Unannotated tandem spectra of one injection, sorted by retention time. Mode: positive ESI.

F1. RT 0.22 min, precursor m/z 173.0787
[70.066]=75 [84.960]=999 [88.953]=101 [100.971]=50 [102.970]=126 [105.002]=48
[132.900]=83

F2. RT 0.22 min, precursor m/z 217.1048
[84.960]=999 [108.962]=355 [126.973]=503 [144.982]=382 [154.968]=238 [158.926]=310
[162.994]=823 [172.977]=253 [182.960]=201 [190.988]=311

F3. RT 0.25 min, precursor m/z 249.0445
[101.008]=256 [104.107]=999 [113.009]=239 [119.019]=304 [129.003]=785 [131.019]=365
[143.018]=457 [147.014]=397 [155.018]=468 [173.028]=302

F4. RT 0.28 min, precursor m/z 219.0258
[98.976]=210 [110.975]=159 [119.035]=115 [136.061]=139 [136.930]=100 [148.061]=999
[160.061]=502 [172.096]=212 [186.078]=121 [202.106]=219

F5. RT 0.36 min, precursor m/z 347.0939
[136.062]=674 [137.064]=73 [139.036]=82 [140.068]=999 [171.967]=74 [184.027]=121
[196.058]=82 [231.082]=330 [345.168]=70 [347.095]=821

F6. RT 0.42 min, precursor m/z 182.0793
[84.960]=85 [94.065]=102 [96.047]=79 [97.971]=119 [113.963]=141 [116.970]=80
[120.044]=119 [138.055]=140 [148.040]=999 [166.051]=100

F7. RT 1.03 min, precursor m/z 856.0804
[177.048]=25 [235.057]=999 [236.059]=117 [237.068]=27 [239.096]=31 [644.010]=265
[645.020]=63

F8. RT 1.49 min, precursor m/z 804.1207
[181.083]=722 [182.086]=46 [183.098]=999 [184.100]=167 [644.014]=143

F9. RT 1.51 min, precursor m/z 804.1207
[181.083]=627 [183.100]=999 [184.102]=100 [200.950]=38 [226.947]=50 [644.012]=88

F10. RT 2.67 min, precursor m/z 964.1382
[90.975]=45 [343.116]=293 [644.012]=999 [645.012]=259

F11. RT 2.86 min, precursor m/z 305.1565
[122.037]=101 [137.059]=707 [138.064]=104 [149.059]=20 [151.039]=41 [153.070]=62
[181.066]=24 [213.089]=25 [285.119]=20 [305.156]=999

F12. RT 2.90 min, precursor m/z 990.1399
[369.114]=999 [370.120]=241 [371.120]=43 [644.007]=222

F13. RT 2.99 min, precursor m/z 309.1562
[129.025]=296 [151.038]=229 [173.052]=140 [181.050]=510 [225.074]=613 [226.079]=142
[231.064]=191 [260.067]=204 [275.091]=999 [307.113]=155

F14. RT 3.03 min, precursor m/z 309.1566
[129.025]=541 [146.036]=110 [151.039]=272 [173.052]=187 [181.049]=877 [225.075]=783
[231.065]=423 [260.066]=151 [275.090]=999 [276.095]=181

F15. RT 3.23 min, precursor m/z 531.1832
[251.124]=999 [252.128]=86 [253.102]=25 [253.135]=43 [255.117]=31 [301.073]=109
[317.082]=45 [323.053]=31 [529.189]=239 [531.183]=192

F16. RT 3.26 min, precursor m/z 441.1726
[110.071]=47 [140.069]=116 [166.059]=76 [259.074]=48 [279.088]=49 [279.117]=57
[317.037]=59 [371.066]=53 [439.209]=52 [441.171]=999

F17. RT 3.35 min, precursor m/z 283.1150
[105.071]=80 [108.044]=108 [161.096]=83 [172.059]=125 [177.139]=184 [247.143]=277
[265.141]=405 [266.144]=96 [281.134]=499 [283.114]=999

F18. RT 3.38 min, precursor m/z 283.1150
[98.976]=84 [124.087]=148 [125.061]=101 [149.099]=93 [177.139]=90 [247.129]=111
[265.141]=999 [266.144]=149 [281.132]=225 [283.115]=936

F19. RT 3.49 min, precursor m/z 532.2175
[265.084]=57 [275.092]=116 [293.081]=37 [297.110]=45 [325.108]=46 [342.108]=47
[473.143]=999 [474.148]=293 [475.147]=55 [532.217]=103

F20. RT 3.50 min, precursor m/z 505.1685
[141.067]=30 [165.018]=25 [181.049]=37 [249.112]=47 [253.085]=27 [281.134]=82
[283.152]=54 [373.125]=48 [490.147]=44 [505.168]=999

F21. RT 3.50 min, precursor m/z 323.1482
[122.059]=999 [124.075]=703 [136.075]=608 [150.058]=439 [161.026]=244 [164.069]=402
[174.052]=233 [249.114]=370 [305.140]=425 [307.150]=304

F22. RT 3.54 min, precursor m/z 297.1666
[99.045]=104 [123.045]=94 [141.068]=91 [221.069]=127 [222.077]=530 [223.081]=225
[279.160]=112 [295.071]=999 [295.155]=108 [297.167]=835

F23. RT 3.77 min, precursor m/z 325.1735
[124.075]=82 [136.075]=404 [137.079]=61 [164.070]=999 [165.073]=91 [181.050]=44
[182.080]=105 [307.155]=30 [323.144]=96 [323.183]=34

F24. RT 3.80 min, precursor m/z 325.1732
[83.086]=50 [126.092]=45 [136.076]=496 [137.062]=38 [164.070]=999 [165.074]=89
[182.080]=112 [305.134]=94 [323.147]=272 [323.179]=52

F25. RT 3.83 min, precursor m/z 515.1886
[89.059]=44 [181.048]=125 [291.118]=92 [305.067]=42 [323.151]=37 [512.257]=47
[513.176]=238 [513.231]=84 [513.273]=69 [515.188]=999

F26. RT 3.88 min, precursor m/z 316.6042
[98.975]=783 [110.976]=598 [149.060]=632 [151.039]=431 [159.080]=437 [167.070]=622
[177.055]=277 [181.050]=473 [187.074]=411 [249.111]=999

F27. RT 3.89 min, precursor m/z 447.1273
[89.062]=201 [103.075]=187 [151.039]=223 [167.070]=173 [181.050]=479 [220.033]=204
[232.068]=222 [249.109]=228 [444.263]=174 [447.126]=999

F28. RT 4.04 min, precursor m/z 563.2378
[227.057]=146 [245.070]=242 [263.080]=171 [285.130]=82 [301.096]=999 [302.100]=163
[305.136]=77 [319.106]=992 [320.110]=123 [563.238]=84

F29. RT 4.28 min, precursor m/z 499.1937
[151.039]=31 [167.070]=20 [180.101]=19 [181.050]=28 [319.150]=27 [479.261]=20
[497.178]=251 [497.243]=71 [497.270]=106 [499.194]=999

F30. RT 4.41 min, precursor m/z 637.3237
[343.165]=382 [344.173]=999 [345.176]=222 [346.180]=26 [468.251]=22 [469.258]=164
[470.262]=57 [512.240]=124 [513.242]=36 [637.323]=409

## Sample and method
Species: Homo sapiens
Acquired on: maXis
Study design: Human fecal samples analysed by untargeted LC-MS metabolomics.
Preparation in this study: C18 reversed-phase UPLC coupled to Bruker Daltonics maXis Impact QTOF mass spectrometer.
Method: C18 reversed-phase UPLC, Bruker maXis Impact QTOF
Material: feces
Data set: ONR - Human- QTOF
